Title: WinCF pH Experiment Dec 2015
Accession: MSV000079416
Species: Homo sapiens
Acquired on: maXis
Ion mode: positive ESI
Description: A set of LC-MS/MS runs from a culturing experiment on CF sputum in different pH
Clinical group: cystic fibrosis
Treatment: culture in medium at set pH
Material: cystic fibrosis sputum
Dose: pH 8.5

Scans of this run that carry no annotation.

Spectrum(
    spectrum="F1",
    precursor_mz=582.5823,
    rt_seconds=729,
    mass=[582.585, 580.667, 580.579, 580.350, 520.579, 494.569, 493.561, 492.549, 311.292, 299.303, 298.312, 284.293, 282.313, 256.266],
    RelativeIntensity=[100, 21, 41, 20, 79, 24, 26, 21, 43, 21, 46, 20, 25, 19]
)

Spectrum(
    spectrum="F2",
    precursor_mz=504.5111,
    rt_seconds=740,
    mass=[504.514, 502.526, 501.961, 501.530, 457.220, 413.329, 265.269, 235.122, 221.129, 195.166, 152.143, 137.132, 109.099, 95.085],
    RelativeIntensity=[100, 20, 16, 21, 19, 15, 16, 15, 18, 17, 15, 17, 15, 18]
)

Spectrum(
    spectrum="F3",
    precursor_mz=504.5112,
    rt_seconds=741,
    mass=[504.517, 502.534, 476.509, 469.398, 391.242, 367.148, 268.298, 252.271, 154.097, 139.083, 135.008, 124.116, 123.042, 101.061],
    RelativeIntensity=[100, 27, 12, 13, 15, 13, 13, 15, 13, 13, 17, 13, 14, 15]
)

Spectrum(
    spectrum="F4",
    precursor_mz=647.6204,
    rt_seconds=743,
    mass=[645.538, 645.505, 632.670, 632.633, 588.514, 587.543, 585.563, 585.501, 494.552, 282.279, 264.265, 264.211, 124.123, 124.086],
    RelativeIntensity=[38, 38, 11, 20, 17, 19, 10, 21, 14, 21, 100, 8, 8, 15]
)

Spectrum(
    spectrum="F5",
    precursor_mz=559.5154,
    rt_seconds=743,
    mass=[559.518, 557.582, 557.499, 556.580, 325.320, 308.293, 299.306, 282.309, 282.275, 281.292, 277.231, 264.285, 123.040, 111.094],
    RelativeIntensity=[100, 17, 14, 35, 10, 16, 14, 10, 26, 17, 11, 12, 11, 9]
)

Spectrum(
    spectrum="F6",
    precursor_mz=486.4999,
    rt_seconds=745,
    mass=[486.499, 483.355, 465.512, 446.424, 268.119, 264.056, 244.253, 237.196, 237.107, 177.167, 158.961, 137.014, 132.107, 117.051],
    RelativeIntensity=[100, 16, 13, 15, 17, 14, 13, 13, 14, 12, 16, 12, 20, 14]
)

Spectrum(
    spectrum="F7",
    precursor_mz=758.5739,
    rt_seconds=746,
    mass=[756.679, 755.650, 742.910, 697.473, 689.619, 619.591, 494.574, 339.286, 186.076, 185.073, 184.071, 162.991, 149.135, 144.076],
    RelativeIntensity=[5, 6, 4, 5, 6, 7, 6, 9, 6, 6, 100, 6, 5, 5]
)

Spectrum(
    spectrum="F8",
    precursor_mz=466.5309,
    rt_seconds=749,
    mass=[466.531, 381.194, 312.328, 299.091, 296.335, 280.308, 279.088, 271.017, 215.247, 214.233, 212.239, 190.095, 187.192, 113.095],
    RelativeIntensity=[100, 9, 12, 11, 11, 12, 11, 12, 11, 11, 11, 9, 10, 10]
)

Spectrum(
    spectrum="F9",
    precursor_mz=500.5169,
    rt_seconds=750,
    mass=[500.517, 498.555, 497.570, 480.565, 479.538, 299.167, 268.305, 262.009, 261.237, 255.287, 254.280, 242.293, 240.268, 118.088],
    RelativeIntensity=[100, 60, 98, 11, 26, 12, 14, 11, 10, 15, 18, 14, 11, 12]
)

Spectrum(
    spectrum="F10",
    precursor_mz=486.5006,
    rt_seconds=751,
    mass=[486.502, 484.370, 483.528, 350.271, 323.208, 297.104, 296.296, 291.199, 286.303, 213.115, 162.051, 149.128, 137.130, 109.104],
    RelativeIntensity=[100, 12, 12, 12, 13, 14, 15, 15, 22, 12, 11, 11, 16, 12]
)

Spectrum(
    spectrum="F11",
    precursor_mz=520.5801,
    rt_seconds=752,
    mass=[520.579, 518.557, 518.494, 492.537, 392.214, 319.115, 272.338, 270.317, 268.301, 256.263, 212.990, 205.038, 183.062, 123.119],
    RelativeIntensity=[100, 10, 8, 10, 7, 7, 8, 7, 10, 8, 14, 7, 8, 7]
)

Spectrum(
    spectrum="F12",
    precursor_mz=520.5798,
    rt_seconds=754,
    mass=[520.581, 518.556, 506.568, 504.508, 426.347, 321.267, 282.316, 270.314, 268.298, 266.282, 264.270, 254.281, 252.263, 123.119],
    RelativeIntensity=[100, 10, 17, 8, 7, 7, 9, 10, 31, 10, 15, 12, 9, 7]
)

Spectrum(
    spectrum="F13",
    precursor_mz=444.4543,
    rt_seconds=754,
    mass=[444.457, 441.480, 433.209, 409.306, 386.202, 327.191, 321.125, 318.931, 303.138, 271.152, 203.184, 189.011, 137.128, 126.055],
    RelativeIntensity=[100, 8, 7, 9, 8, 8, 7, 8, 9, 7, 8, 7, 8, 7]
)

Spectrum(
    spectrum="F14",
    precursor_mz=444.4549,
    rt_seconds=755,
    mass=[444.455, 401.338, 341.362, 269.084, 261.109, 204.182, 202.015, 159.149, 132.986, 124.083, 123.099, 120.053, 117.107, 93.078],
    RelativeIntensity=[100, 7, 7, 7, 8, 10, 8, 6, 8, 8, 7, 7, 9, 8]
)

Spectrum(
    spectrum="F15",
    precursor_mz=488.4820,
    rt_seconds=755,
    mass=[486.502, 443.391, 385.195, 352.361, 296.295, 280.298, 181.094, 175.146, 150.096, 121.099, 119.083, 109.103, 107.091, 95.091],
    RelativeIntensity=[100, 13, 12, 14, 19, 31, 14, 25, 14, 15, 15, 13, 14, 14]
)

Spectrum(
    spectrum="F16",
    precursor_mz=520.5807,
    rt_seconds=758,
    mass=[520.580, 518.531, 518.481, 517.537, 506.560, 491.554, 292.257, 283.952, 270.312, 268.296, 254.277, 221.111, 176.072, 147.118],
    RelativeIntensity=[100, 18, 11, 16, 10, 9, 12, 11, 13, 11, 15, 9, 10, 9]
)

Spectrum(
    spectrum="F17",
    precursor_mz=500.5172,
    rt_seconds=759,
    mass=[500.516, 498.551, 498.497, 497.655, 497.564, 480.540, 273.294, 266.293, 256.285, 255.292, 249.149, 244.256, 241.267, 207.210],
    RelativeIntensity=[100, 40, 12, 17, 66, 17, 17, 13, 24, 22, 12, 12, 12, 14]
)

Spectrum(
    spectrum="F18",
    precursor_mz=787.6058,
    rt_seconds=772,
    mass=[787.612, 785.659, 784.593, 727.579, 646.635, 599.506, 494.559, 340.292, 278.295, 218.935, 187.078, 186.076, 185.069, 184.071],
    RelativeIntensity=[43, 11, 15, 12, 9, 9, 11, 10, 10, 11, 13, 10, 9, 100]
)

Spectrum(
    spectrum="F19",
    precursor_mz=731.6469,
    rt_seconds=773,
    mass=[731.647, 729.626, 669.595, 617.516, 536.543, 494.592, 340.292, 339.289, 337.283, 313.280, 210.125, 184.072, 169.196, 109.079],
    RelativeIntensity=[68, 29, 22, 18, 17, 20, 20, 28, 21, 19, 20, 100, 17, 19]
)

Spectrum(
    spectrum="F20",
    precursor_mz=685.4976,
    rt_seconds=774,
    mass=[682.515, 627.527, 618.515, 617.510, 497.275, 378.321, 343.220, 327.238, 267.300, 256.998, 234.151, 187.111, 164.009, 124.092],
    RelativeIntensity=[11, 11, 24, 100, 12, 9, 9, 10, 11, 11, 9, 10, 14, 9]
)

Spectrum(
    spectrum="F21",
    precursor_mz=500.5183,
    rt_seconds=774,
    mass=[500.516, 498.556, 498.503, 497.553, 479.540, 459.191, 443.812, 376.247, 272.296, 263.160, 255.285, 244.110, 164.005, 118.090],
    RelativeIntensity=[77, 77, 17, 100, 13, 14, 14, 13, 17, 13, 20, 12, 15, 14]
)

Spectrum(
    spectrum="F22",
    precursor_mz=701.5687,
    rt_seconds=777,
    mass=[701.578, 699.646, 698.618, 643.592, 631.197, 375.248, 364.251, 339.287, 337.272, 293.142, 184.072, 166.135, 151.118, 132.100],
    RelativeIntensity=[55, 18, 17, 19, 15, 17, 20, 42, 33, 16, 100, 15, 16, 19]
)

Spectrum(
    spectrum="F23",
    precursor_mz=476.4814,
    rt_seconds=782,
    mass=[476.484, 413.350, 403.227, 298.318, 273.110, 269.296, 241.125, 240.266, 239.126, 233.145, 194.079, 149.065, 131.117, 111.119],
    RelativeIntensity=[100, 11, 10, 12, 10, 9, 11, 10, 10, 9, 11, 9, 10, 10]
)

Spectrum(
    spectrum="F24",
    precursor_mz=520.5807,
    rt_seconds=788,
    mass=[520.584, 518.345, 464.528, 427.362, 381.276, 336.217, 299.133, 282.314, 282.282, 272.290, 270.315, 268.296, 264.276, 124.083],
    RelativeIntensity=[100, 12, 12, 12, 16, 14, 13, 25, 12, 20, 14, 40, 14, 13]
)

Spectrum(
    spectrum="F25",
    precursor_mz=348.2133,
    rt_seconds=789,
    mass=[266.151, 248.151, 247.970, 242.092, 231.139, 230.138, 207.121, 206.139, 189.116, 165.113, 148.085, 137.058, 124.090, 115.892],
    RelativeIntensity=[10, 32, 10, 9, 32, 100, 35, 47, 18, 10, 42, 9, 10, 11]
)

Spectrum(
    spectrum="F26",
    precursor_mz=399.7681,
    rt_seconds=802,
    mass=[357.239, 348.243, 339.217, 338.211, 337.204, 335.171, 331.218, 322.214, 320.195, 319.192, 313.208, 248.134, 226.937, 184.068],
    RelativeIntensity=[74, 22, 97, 35, 100, 25, 33, 26, 33, 67, 36, 27, 25, 55]
)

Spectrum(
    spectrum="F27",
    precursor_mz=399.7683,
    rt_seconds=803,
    mass=[388.252, 370.236, 357.227, 339.219, 338.208, 337.206, 331.214, 321.209, 319.196, 317.172, 314.209, 313.202, 296.293, 184.070],
    RelativeIntensity=[21, 24, 26, 55, 30, 100, 33, 48, 36, 21, 21, 26, 20, 31]
)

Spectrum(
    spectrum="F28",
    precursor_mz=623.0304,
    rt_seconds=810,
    mass=[623.031, 589.552, 540.011, 514.771, 485.503, 432.977, 424.125, 417.937, 392.797, 341.240, 228.981, 162.006, 149.939, 133.980],
    RelativeIntensity=[100, 25, 67, 35, 25, 27, 26, 25, 26, 28, 26, 25, 29, 28]
)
